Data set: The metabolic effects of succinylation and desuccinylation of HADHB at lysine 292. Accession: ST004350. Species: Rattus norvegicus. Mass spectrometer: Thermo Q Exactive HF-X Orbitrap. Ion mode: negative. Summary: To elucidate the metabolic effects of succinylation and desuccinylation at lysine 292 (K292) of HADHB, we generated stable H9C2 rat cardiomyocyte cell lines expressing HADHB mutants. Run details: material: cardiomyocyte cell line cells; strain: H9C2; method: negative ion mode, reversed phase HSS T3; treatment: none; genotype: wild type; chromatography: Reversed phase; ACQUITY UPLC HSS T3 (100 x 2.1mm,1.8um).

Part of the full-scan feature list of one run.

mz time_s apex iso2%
742.1695 173 4.1e5 -
243.1707 174 1.6e6 -
208.9300 174 1.1e6 -
847.9358 174 8.7e5 -
215.1981 174 4.6e5 -
257.0672 174 4.4e5 -
187.0004 174 4.2e5 -
184.0608 174 4.2e5 -
352.1305 175 8.5e5 -
188.0378 175 6.7e5 -
203.0916 175 6.6e5 -
119.0379 175 5.9e5 -
179.0551 176 2.5e6 -
468.2801 176 1.9e6 -
185.1542 176 8.5e5 -
459.2098 176 5.7e5 -
184.8855 176 5.1e5 -
705.4036 176 5.0e5 -
579.0243 176 4.9e5 -
178.0504 177 4.6e6 -
260.0958 178 2.9e6 -
282.0774 178 5.1e5 -
849.9538 178 4.1e5 -
159.0649 178 3.9e6 -
838.9696 178 1.1e6 -
96.9624 178 8.9e5 -
182.1180 178 6.1e5 -
755.4217 178 5.3e5 -
96.9755 179 1.1e6 -
851.4454 179 4.2e5 -
106.0398 180 2.3e6 -
109.0395 180 1.6e6 -
109.0285 180 1.0e6 -
197.8071 180 4.2e5 -
405.1881 181 7.8e5 -
429.2338 181 1.3e6 -
604.3564 181 1.2e6 -
141.0548 181 1.2e6 -
168.0442 181 4.7e5 -
464.2273 182 8.4e5 -
